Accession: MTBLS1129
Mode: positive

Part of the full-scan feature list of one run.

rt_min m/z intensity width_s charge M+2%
11.00 220.873 8.4e3 2 - -
11.00 280.094 7.5e3 2 - -
11.00 500.796 5.9e3 3 - -
11.00 502.797 5.5e3 2 - -
11.00 495.804 4.0e3 2 - -
11.00 317.052 3.1e3 1 - -
11.01 287.888 2.3e4 23 - -
11.01 234.946 8.0e3 23 - -
11.01 259.892 9.6e3 8 - -
11.02 279.907 3.2e3 3 - -
11.03 279.089 6.6e3 4 - -
11.04 200.995 1.3e4 33 - -
11.05 248.897 5.6e3 2 - -
11.05 193.928 3.7e3 15 - -
11.06 305.899 5.3e3 27 - -
11.09 142.965 1.3e4 5 - -
11.09 218.151 9.2e3 12 - -
11.09 261.895 4.5e3 2 - -
11.10 248.900 5.3e3 4 - -
11.11 279.092 5.5e3 2 - -
11.12 155.975 5.0e3 5 - -
11.12 219.899 5.8e3 4 - -
11.13 258.887 7.2e3 12 - -
11.13 272.933 3.3e3 3 - -
11.13 247.891 4.6e3 9 - -
11.13 266.878 3.0e3 24 - -
11.14 259.895 7.0e3 4 - -
11.14 232.927 4.2e3 5 - -
11.14 347.817 3.5e3 19 - -
11.16 355.041 4.4e3 28 - -
11.16 277.860 3.7e3 2 - -
11.19 248.897 4.5e3 13 - -
11.19 261.898 4.3e3 3 - -
11.19 259.892 5.7e3 8 - -
11.19 231.907 3.4e3 2 - -
11.21 234.946 4.2e3 9 - -
11.22 220.023 3.1e3 4 - -
11.23 258.883 4.8e3 3 - -
11.23 155.975 4.2e3 6 - -
11.23 277.860 3.2e3 14 - -
11.27 219.899 5.0e3 2 - -
11.29 355.036 4.2e3 3 - -
11.29 272.933 3.2e3 4 - -
11.29 325.915 3.7e3 52 - -
11.30 247.891 4.2e3 15 - -
11.30 145.002 3.1e3 6 - -
11.31 232.927 4.6e3 9 - -
11.31 261.898 4.0e3 8 - -
11.31 220.023 3.9e3 4 - -
11.31 279.907 3.6e3 3 - -
11.32 218.974 5.3e3 6 - -
11.32 231.904 4.0e3 5 - -
11.34 130.016 3.8e3 3 - -
11.34 273.951 1.4e4 42 - -
11.35 231.907 3.8e3 2 - -
11.36 260.922 4.1e3 6 - -
11.37 220.166 4.0e3 18 - -
11.37 276.899 3.6e3 4 - -
11.37 259.895 3.2e3 4 - -
11.38 257.979 4.2e3 5 - -
11.40 219.899 4.9e3 14 - -
11.40 237.074 3.7e3 6 - -
11.41 218.974 4.7e3 3 - -
11.41 272.933 3.7e3 1 - -
11.41 144.999 3.0e3 6 - -
11.42 248.897 3.6e3 5 - -
11.42 355.038 3.6e3 26 - -
11.42 279.907 4.3e3 6 - -
11.42 260.922 3.9e3 3 - -
11.43 231.904 4.1e3 5 - -
11.45 216.086 3.2e3 2 - -
11.45 241.976 3.1e3 3 - -
11.46 261.898 3.8e3 2 - -
11.47 290.945 5.3e3 6 - -
11.47 260.925 3.4e3 3 - -
11.48 232.927 5.0e3 5 - -
11.49 176.971 3.4e3 22 - -
11.50 198.940 1.9e4 1 - -
11.50 188.919 1.5e4 2 - -
11.50 88.021 1.1e4 2 - -
11.50 100.110 1.0e4 2 - -
11.50 192.940 4.7e3 2 - -
11.50 302.081 4.0e3 2 - -
11.50 129.067 4.0e3 3 - -
11.51 237.074 4.5e3 4 - -
11.51 290.940 5.4e3 4 - -
11.51 220.023 4.7e3 12 - -
11.51 216.086 3.2e3 8 - -
11.53 247.891 3.6e3 8 - -
11.54 218.974 4.4e3 17 - -
11.54 218.977 4.0e3 3 - -
11.54 176.553 3.8e3 29 - -
11.54 239.966 3.1e3 6 - -
11.57 261.898 3.6e3 27 - -
11.58 129.978 3.7e3 3 - -
11.59 272.936 3.9e3 3 - -
11.59 220.023 4.8e3 2 - -
11.60 219.896 3.9e3 3 - -
11.61 257.975 4.6e3 4 - -
11.62 145.000 3.4e3 13 - -
